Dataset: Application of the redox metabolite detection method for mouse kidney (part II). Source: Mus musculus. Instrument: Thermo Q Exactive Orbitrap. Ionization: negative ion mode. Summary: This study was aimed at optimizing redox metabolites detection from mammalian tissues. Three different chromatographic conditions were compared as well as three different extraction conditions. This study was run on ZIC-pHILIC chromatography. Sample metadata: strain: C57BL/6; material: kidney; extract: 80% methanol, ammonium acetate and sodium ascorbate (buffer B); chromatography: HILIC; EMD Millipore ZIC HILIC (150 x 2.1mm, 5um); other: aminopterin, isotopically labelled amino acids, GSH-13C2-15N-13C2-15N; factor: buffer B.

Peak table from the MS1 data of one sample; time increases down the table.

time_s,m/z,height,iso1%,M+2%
708,308.072,4.9e4,-,-
708,293.534,4.9e4,-,-
710,273.002,1.2e5,-,-
711,305.069,2.5e5,33,-
711,261.073,1.0e5,19,-
711,138.971,1.0e5,-,-
711,98.956,8.8e4,-,-
711,336.899,7.0e4,26,-
711,350.861,6.2e4,-,-
711,157.051,6.1e4,-,-
712,247.057,1.3e5,-,-
713,216.910,2.7e5,-,-
713,406.903,1.8e5,19,11
713,216.919,1.3e5,-,-
713,174.937,1.0e5,-,-
713,192.911,1.0e5,-,-
713,194.927,9.3e4,-,-
713,270.925,8.5e4,-,-
713,174.041,6.8e4,-,-
713,236.912,6.4e4,-,-
713,361.042,6.0e4,-,-
713,339.200,5.5e4,29,-
713,336.869,5.2e4,-,-
714,258.882,6.3e4,-,-
715,158.935,2.4e5,-,-
715,224.906,1.5e5,-,-
715,265.148,1.2e5,-,-
715,311.169,1.2e5,26,-
715,127.004,8.8e4,-,-
715,152.918,8.0e4,-,-
715,259.013,7.6e4,-,-
715,238.892,7.2e4,-,-
715,238.901,7.1e4,-,-
715,260.873,6.7e4,-,-
715,137.941,6.4e4,-,-
715,218.944,5.8e4,-,-
715,252.924,5.5e4,-,-
716,264.899,6.1e4,-,-
717,173.009,2.6e5,-,-
717,442.017,2.1e5,-,-
717,189.040,9.6e4,-,-
717,111.009,8.2e4,-,-
717,240.871,8.0e4,-,-
717,260.883,5.1e4,-,-
719,554.125,9.8e4,22,-
719,208.934,6.4e4,-,-
721,302.065,7.3e4,-,-
724,205.035,1.5e5,-,-
724,197.007,5.3e4,-,-
724,221.182,4.8e4,-,-
726,89.024,2.7e5,-,-
726,338.989,1.2e5,12,-
726,131.035,8.6e4,-,-
728,78.959,1.0e5,-,-
728,137.024,5.6e4,-,-
728,145.123,5.5e4,-,-
730,96.977,2.0e5,-,-
730,196.929,5.1e4,-,-
734,462.067,6.4e4,9,-
735,154.947,4.2e5,-,-
735,604.071,7.9e4,22,-
735,310.902,7.9e4,-,-
735,230.530,7.5e4,-,-
735,280.873,6.5e4,-,-
735,96.985,6.1e4,-,-
737,135.971,2.4e5,-,-
737,176.942,5.9e4,-,-
737,169.087,5.7e4,-,-
737,122.033,4.8e4,-,-
739,478.088,8.1e4,-,-
739,264.908,7.6e4,-,-
741,640.143,1.5e5,19,-
741,235.121,7.2e4,-,-
741,404.132,5.1e4,-,-
745,124.007,3.0e5,-,-
745,179.056,1.3e5,-,-
745,129.056,1.1e5,-,-
745,146.046,7.1e4,-,-
748,96.977,1.9e5,-,-
748,224.916,1.8e5,-,-
748,625.189,9.0e4,24,-
748,174.962,5.9e4,-,-
750,174.955,1.9e5,-,-
752,258.891,7.7e4,-,-
759,292.891,5.0e4,-,-
761,232.925,3.1e5,-,-
761,257.925,5.4e4,-,-
763,173.009,1.2e5,-,-
765,179.056,1.9e5,-,-
765,238.870,1.5e5,-,-
765,289.010,1.3e5,-,-
765,234.872,1.3e5,-,-
765,235.954,1.3e5,-,-
765,237.871,1.2e5,-,-
765,236.870,1.1e5,-,-
765,321.983,7.4e4,-,-
765,332.974,5.2e4,-,-
766,402.995,9.5e4,-,-
766,323.029,5.8e4,-,-
767,601.010,3.8e5,17,-
